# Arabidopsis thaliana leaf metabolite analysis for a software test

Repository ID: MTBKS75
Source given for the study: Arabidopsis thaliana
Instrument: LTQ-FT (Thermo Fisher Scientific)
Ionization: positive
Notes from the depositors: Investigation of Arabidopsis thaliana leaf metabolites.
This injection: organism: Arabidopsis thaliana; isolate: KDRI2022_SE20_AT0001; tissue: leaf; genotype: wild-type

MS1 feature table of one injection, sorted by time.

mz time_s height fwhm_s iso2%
847.431 2575 6.7e4 11 13
645.437 2575 5.5e4 11 -
825.482 2575 2.0e4 15 -
631.421 2575 1.7e4 10 -
540.613 2575 1.6e4 24 -
421.265 2575 1.5e4 9 -
645.425 2575 1.3e4 7 -
840.514 2577 1.7e4 11 -
376.028 2577 1.6e4 154 -
863.455 2577 1.4e4 9 -
812.520 2578 4.7e4 9 14
870.521 2580 4.5e4 12 -
861.463 2580 2.1e4 10 -
869.509 2580 2.0e4 22 -
817.475 2580 1.9e4 7 -
857.538 2580 1.6e4 20 -
869.529 2582 6.6e4 22 34
891.511 2582 5.7e4 22 -
266.233 2582 4.4e4 23 -
875.479 2582 3.0e4 12 -
884.519 2582 2.8e4 24 -
707.475 2582 2.5e4 10 -
856.548 2582 2.4e4 12 -
886.498 2582 1.9e4 18 -
891.490 2582 1.8e4 8 -
709.481 2582 1.7e4 18 -
795.492 2582 1.6e4 32 -
872.539 2582 1.6e4 26 -
784.486 2584 9.6e4 12 -
749.449 2584 4.0e4 12 -
379.039 2584 2.5e4 38 -
1051.585 2584 2.0e4 15 -
789.424 2584 1.6e4 10 -
784.468 2584 1.6e4 10 -
849.502 2584 1.5e4 15 -
884.482 2584 1.4e4 18 -
1046.629 2586 5.0e4 13 -
665.391 2586 3.5e4 36 -
405.252 2586 2.2e4 16 -
759.488 2586 1.9e4 13 -
815.480 2586 1.9e4 15 -
810.540 2586 1.3e4 10 -
1046.601 2586 1.2e4 15 -
757.454 2588 9.8e4 17 76
815.439 2588 7.6e4 15 10
380.033 2588 4.8e4 65 -
236.184 2588 4.4e4 37 -
794.490 2588 3.8e4 15 -
597.416 2588 3.5e4 15 -
377.042 2588 3.2e4 79 -
677.377 2588 2.2e4 10 -
982.576 2588 1.8e4 17 -
757.436 2588 1.7e4 26 -
405.257 2588 1.5e4 12 -
758.441 2588 1.4e4 17 -
885.521 2588 1.3e4 21 -
379.736 2590 1.5e4 8 -
867.512 2593 2.6e4 21 -
936.534 2593 2.1e4 14 -
919.508 2593 1.9e4 12 -
791.459 2595 5.1e4 12 -
889.495 2595 4.9e4 24 -
813.423 2595 3.6e4 12 -
808.466 2595 2.8e4 12 -
916.543 2597 6.2e4 21 14
916.505 2597 3.8e4 21 -
637.360 2597 3.2e4 10 -
921.499 2597 2.9e4 19 -
899.539 2597 2.0e4 13 -
629.406 2597 1.5e4 8 -
921.460 2597 1.4e4 23 -
824.481 2599 3.5e4 10 -
807.455 2599 1.6e4 10 -
984.592 2599 1.6e4 10 -
829.438 2599 1.2e4 14 -
739.428 2601 1.4e4 11 -
1118.725 2603 4.6e4 168 -
691.406 2603 4.6e4 17 -
860.486 2603 3.7e4 15 -
469.354 2603 2.4e4 94 -
792.473 2603 1.8e4 23 -
997.575 2603 1.4e4 9 -
768.483 2603 1.3e4 9 -
792.447 2603 1.2e4 11 -
1014.603 2605 5.8e4 15 -
840.551 2605 4.1e4 13 -
833.468 2605 4.1e4 21 -
828.494 2605 3.9e4 19 -
379.039 2605 2.8e4 21 -
856.547 2605 2.0e4 15 -
1019.558 2605 1.9e4 13 -
845.506 2605 1.9e4 11 -
1014.577 2605 1.7e4 13 -
823.524 2605 1.3e4 15 -
1010.608 2607 8.0e4 13 23
829.455 2607 5.5e4 13 -
817.474 2607 2.7e4 15 -
1010.582 2607 2.6e4 11 -
784.477 2607 1.5e4 11 -
1010.535 2607 1.4e4 15 -
812.518 2609 8.4e4 13 9
993.581 2609 7.4e4 13 -
645.437 2609 6.9e4 13 -
1015.563 2609 4.0e4 13 -
807.472 2609 2.5e4 13 -
993.555 2609 1.7e4 11 -
645.425 2609 1.4e4 11 -
1021.574 2611 5.5e4 13 -
1016.592 2611 5.3e4 13 -
999.592 2611 5.0e4 13 -
870.523 2611 3.5e4 15 -
842.529 2611 3.2e4 13 -
1016.546 2611 2.6e4 10 -
847.483 2611 2.5e4 13 -
837.538 2611 2.1e4 10 -
999.566 2611 1.6e4 8 -
1021.548 2611 1.4e4 10 -
675.484 2611 1.2e4 10 -
875.478 2614 2.4e4 17 -
822.532 2614 1.3e4 13 -
843.437 2616 8.2e4 17 -
659.453 2616 5.7e4 15 -
419.268 2616 4.2e4 17 -
266.233 2616 4.1e4 45 -
791.459 2616 3.9e4 15 -
419.253 2616 3.2e4 17 -
726.429 2616 3.0e4 13 -
803.478 2616 1.4e4 13 -
813.441 2618 9.8e4 13 -
821.488 2618 9.4e4 17 19
808.485 2618 8.3e4 13 -
803.496 2618 6.4e4 17 -
731.399 2618 4.8e4 13 -
419.273 2618 1.6e4 17 -
419.263 2618 1.5e4 13 -
692.410 2618 1.5e4 11 -
808.467 2618 1.5e4 15 -
1046.601 2620 8.9e4 13 18
641.443 2620 4.9e4 15 -
1046.550 2620 4.8e4 13 -
1051.557 2620 3.7e4 11 -
1011.592 2620 3.4e4 13 -
1029.603 2620 3.1e4 11 -
673.468 2620 2.9e4 11 -
705.495 2620 1.9e4 13 -
421.746 2620 1.7e4 17 -
1051.506 2620 1.7e4 13 -
851.474 2620 1.6e4 9 -
655.458 2620 1.5e4 9 -
835.522 2620 1.4e4 32 -
419.245 2620 1.4e4 15 -
870.560 2622 3.7e4 21 -
875.515 2622 2.0e4 23 -
806.506 2627 5.4e4 13 -
789.480 2627 4.6e4 13 -
811.462 2627 3.9e4 13 -
235.176 2627 2.9e4 18 -
379.039 2627 2.2e4 31 -
811.419 2627 2.0e4 22 -
884.539 2629 4.1e4 18 -
889.495 2629 2.2e4 18 -
982.634 2629 1.7e4 22 -
540.948 2629 1.6e4 21 -
834.502 2629 1.6e4 13 -
819.491 2631 1.8e4 18 -
836.518 2633 4.7e4 18 -
810.918 2633 3.6e4 24 -
396.247 2633 2.7e4 17 -
841.474 2633 2.7e4 18 -
836.499 2633 1.3e4 15 -
396.251 2633 1.3e4 17 -
866.528 2635 9.3e4 19 12
775.447 2635 6.9e4 23 -
856.544 2635 4.9e4 15 -
775.420 2635 2.4e4 17 -
849.483 2635 1.7e4 17 -
861.500 2635 1.5e4 13 -
1120.731 2635 1.4e4 67 -
861.464 2635 1.2e4 11 -
797.429 2637 8.3e4 17 18
840.550 2637 3.7e4 15 -
871.483 2637 3.4e4 15 -
866.508 2637 2.9e4 17 -
1016.592 2637 2.5e4 13 -
999.591 2637 2.4e4 15 -
813.421 2637 2.2e4 17 -
850.505 2637 2.1e4 20 -
845.505 2637 1.8e4 11 -
815.457 2637 1.6e4 22 -
378.025 2637 1.4e4 79 -
856.525 2637 1.4e4 20 -
1016.545 2637 1.2e4 11 -
1016.619 2640 8.2e4 15 -
1021.573 2640 2.9e4 13 -
986.607 2640 2.8e4 14 -
866.475 2640 1.4e4 19 -
844.545 2642 1.3e4 22 -
849.502 2644 4.8e4 21 -
842.564 2644 4.0e4 13 -
377.042 2644 2.7e4 22 -
327.232 2644 2.5e4 14 -
851.474 2644 1.5e4 10 -
842.528 2646 2.3e4 11 -
412.753 2646 1.7e4 27 -
645.425 2648 6.9e4 21 -
412.251 2648 4.1e4 21 -
827.508 2648 2.1e4 13 -
414.732 2648 2.0e4 19 -
399.251 2648 1.5e4 9 -
412.246 2649 6.6e4 23 -
789.480 2649 6.6e4 15 -
613.400 2649 3.5e4 13 -
266.233 2649 3.5e4 7 -
414.737 2649 3.2e4 13 -
412.241 2649 2.4e4 13 -
412.767 2649 2.2e4 25 -
829.401 2649 2.1e4 17 -
826.546 2649 2.0e4 27 -
757.454 2649 1.7e4 55 -
423.222 2649 1.7e4 21 -
249.206 2649 1.3e4 139 -
832.482 2651 3.0e4 25 -
825.560 2651 2.1e4 21 -
1415.766 2651 2.1e4 23 -
645.451 2651 2.0e4 21 -
846.450 2651 1.7e4 27 -
274.844 2651 1.7e4 25 -
274.837 2651 1.4e4 21 -
412.270 2651 1.4e4 23 -
322.719 2651 1.3e4 17 -
1126.690 2653 1.4e4 147 -
828.549 2655 2.2e4 28 -
830.497 2657 3.6e4 27 -
1037.568 2657 3.4e4 12 -
1015.586 2657 3.3e4 10 -
1032.585 2657 2.2e4 14 -
271.188 2657 1.9e4 12 -
829.391 2657 1.7e4 23 -
886.554 2657 1.5e4 34 -
1120.732 2657 1.4e4 63 -
1118.692 2657 1.3e4 52 -
807.443 2659 5.0e4 23 15
807.510 2659 4.0e4 23 -
414.723 2659 2.3e4 25 -
883.487 2659 1.6e4 16 -
826.505 2661 9.4e4 25 -
883.507 2661 8.9e4 12 19
824.438 2661 4.7e4 19 -
824.557 2661 4.1e4 23 -
845.447 2661 3.9e4 27 -
684.433 2661 3.8e4 12 -
627.427 2661 3.8e4 12 -
266.233 2661 3.2e4 12 -
414.737 2661 3.1e4 14 -
412.238 2661 2.6e4 23 -
906.493 2661 2.4e4 22 -
403.747 2661 2.0e4 16 -
379.038 2661 1.7e4 18 -
414.743 2661 1.7e4 29 -
274.833 2661 1.6e4 19 -
274.830 2661 1.2e4 21 -
829.495 2663 8.8e4 27 -
236.184 2663 4.2e4 12 -
829.513 2663 2.5e4 21 -
831.429 2663 1.5e4 27 -
883.450 2663 1.3e4 12 -
810.501 2667 4.7e4 31 -
1016.619 2667 4.1e4 12 -
1068.650 2667 2.1e4 18 -
843.567 2667 2.0e4 16 -
709.482 2667 1.2e4 47 -
841.473 2671 8.5e4 12 -
819.491 2671 6.2e4 16 -
836.498 2671 4.3e4 12 -
836.467 2671 2.2e4 10 -
759.469 2671 2.0e4 27 -
841.454 2671 1.6e4 18 -
867.532 2671 1.5e4 16 -
794.507 2671 1.3e4 10 -
871.482 2671 1.2e4 12 -
819.471 2671 1.2e4 20 -
721.454 2673 5.3e4 22 -
905.489 2673 5.3e4 27 -
900.512 2673 4.9e4 24 15
236.184 2673 4.3e4 22 -
266.233 2673 3.5e4 24 -
900.476 2673 2.9e4 24 -
559.400 2673 2.2e4 20 -
792.473 2673 1.5e4 12 -
703.443 2673 1.4e4 12 -
327.232 2673 1.3e4 10 -
905.467 2673 1.2e4 22 -
792.490 2675 1.0e5 17 -
797.446 2675 5.6e4 15 -
865.497 2675 3.2e4 12 -
968.561 2675 1.3e4 12 -
812.517 2677 9.0e4 14 19
870.560 2677 5.1e4 12 -
875.515 2677 4.3e4 12 -
854.526 2677 2.0e4 15 -
812.499 2677 1.8e4 15 -
870.539 2677 1.7e4 15 -
376.028 2677 1.6e4 22 -
777.481 2677 1.5e4 15 -
847.483 2679 8.7e4 20 13
817.473 2679 4.4e4 14 -
982.634 2679 3.7e4 26 -
842.509 2679 3.2e4 20 -
853.533 2679 2.8e4 12 -
791.457 2679 2.6e4 12 -
847.464 2679 2.4e4 18 -
801.478 2679 1.8e4 16 -
677.391 2679 1.7e4 10 -
987.589 2679 1.6e4 16 -
786.501 2679 1.6e4 8 -
855.487 2681 5.6e4 12 -
1037.568 2681 3.2e4 14 -
838.460 2681 2.8e4 10 -
761.485 2681 2.8e4 12 -
1032.585 2681 2.5e4 14 -
918.581 2681 2.2e4 20 -
916.565 2681 2.0e4 18 -
1015.586 2681 1.8e4 18 -
469.354 2681 1.8e4 41 -
796.522 2681 1.5e4 10 -
855.468 2681 1.3e4 10 -
691.479 2681 1.2e4 10 -
380.033 2683 4.5e4 75 -
860.442 2683 2.3e4 12 -
838.534 2685 4.2e4 26 -
726.444 2687 5.3e4 11 -
810.417 2687 4.5e4 43 -
826.535 2687 4.2e4 18 -
1119.729 2687 3.2e4 45 -
831.490 2687 3.2e4 12 -
377.042 2687 3.1e4 68 -
798.493 2689 5.5e4 15 -
731.399 2689 2.4e4 11 -
762.479 2689 2.4e4 9 -
726.508 2689 1.8e4 45 -
745.453 2689 1.2e4 10 -
767.436 2691 2.8e4 9 -
891.510 2691 1.4e4 11 -
986.607 2693 4.0e4 20 -
991.563 2693 1.6e4 13 -
266.233 2695 3.7e4 31 -
843.490 2695 3.2e4 14 -
235.177 2695 3.0e4 43 -
828.513 2695 2.8e4 12 -
609.271 2697 2.9e4 51 -
840.497 2697 2.7e4 14 -
819.490 2697 2.3e4 16 -
845.467 2697 1.6e4 16 -
772.586 2697 1.5e4 77 -
842.457 2697 1.3e4 12 -
378.025 2697 1.3e4 48 -
805.512 2697 1.2e4 11 -
836.517 2698 9.3e4 14 -
823.522 2698 7.6e4 14 -
840.529 2698 5.0e4 14 -
845.485 2698 5.0e4 14 -
836.499 2698 2.6e4 14 -
540.613 2698 2.0e4 32 -
823.503 2698 1.5e4 13 -
845.452 2700 2.1e4 13 -
840.571 2700 1.4e4 11 -
782.571 2700 1.3e4 37 -
857.467 2702 2.7e4 11 -
811.505 2702 1.6e4 9 -
815.457 2703 2.2e4 34 -
945.497 2703 1.9e4 12 -
271.188 2703 1.4e4 23 -
945.521 2706 6.3e4 12 -
761.484 2706 4.8e4 12 -
940.543 2706 4.6e4 12 -
923.516 2706 2.7e4 12 -
1123.592 2706 2.6e4 164 -
940.502 2706 2.5e4 12 -
923.476 2706 1.3e4 12 -
870.540 2710 8.2e4 10 -
875.495 2710 7.0e4 10 20
870.504 2710 3.6e4 10 -
875.459 2710 3.0e4 12 -
379.039 2710 2.4e4 53 -
856.546 2712 7.4e4 10 14
861.501 2712 4.6e4 10 -
410.267 2712 3.4e4 26 -
853.534 2712 2.5e4 10 -
835.523 2712 2.3e4 10 -
821.568 2714 1.5e4 26 -
410.240 2716 3.2e4 22 -
413.243 2716 2.2e4 30 -
410.750 2716 1.8e4 24 -
842.458 2716 1.8e4 28 -
410.262 2718 7.9e4 22 -
402.251 2718 7.7e4 20 -
267.837 2718 3.1e4 9 -
412.717 2718 3.0e4 22 -
822.554 2718 2.7e4 24 -
412.735 2718 2.3e4 28 -
